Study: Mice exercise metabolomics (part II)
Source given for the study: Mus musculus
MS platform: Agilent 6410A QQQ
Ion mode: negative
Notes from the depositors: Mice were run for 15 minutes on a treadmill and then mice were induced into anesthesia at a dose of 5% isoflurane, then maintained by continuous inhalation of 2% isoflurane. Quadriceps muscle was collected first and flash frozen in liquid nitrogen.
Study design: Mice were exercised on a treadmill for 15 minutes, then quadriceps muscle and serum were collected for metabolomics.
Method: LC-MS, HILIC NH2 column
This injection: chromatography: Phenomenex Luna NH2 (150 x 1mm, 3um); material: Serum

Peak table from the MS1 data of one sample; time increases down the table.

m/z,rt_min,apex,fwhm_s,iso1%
156.957,33.52,2.1e3,6,-
248.981,33.55,6.8e3,26,-
156.960,33.60,2.2e3,48,-
174.961,33.62,1.7e3,12,-
209.078,33.63,1.7e3,26,-
255.033,33.65,1.7e3,24,-
241.117,33.67,1.9e3,30,-
210.922,33.67,1.6e3,88,-
177.050,33.72,2.6e3,35,-
155.077,33.75,1.6e3,59,-
285.055,33.82,2.4e3,18,-
199.174,33.83,2.0e3,8,-
115.083,33.98,2.6e3,304,-
284.273,33.98,1.8e3,17,-
275.119,33.98,1.8e3,10,-
391.203,34.02,1.6e3,21,-
284.277,34.07,1.8e3,6,-
289.133,34.08,1.7e3,4,-
271.098,34.10,2.2e3,12,-
215.099,34.12,2.0e3,62,-
156.957,34.13,1.9e3,12,-
293.184,34.17,2.0e3,34,-
173.964,34.23,2.0e3,35,-
241.115,34.30,1.6e3,5,-
269.252,34.33,2.0e3,68,-
275.117,34.38,1.8e3,9,-
156.957,34.40,1.9e3,5,-
208.077,34.43,4.3e3,52,-
271.103,34.50,1.9e3,24,-
248.981,34.55,6.6e3,22,-
176.051,34.55,5.4e3,60,-
247.068,34.55,3.0e3,8,-
317.169,34.55,1.7e3,13,-
173.963,34.57,2.2e3,22,-
275.114,34.57,1.9e3,9,-
155.077,34.63,1.9e3,52,-
275.118,34.72,1.7e3,9,-
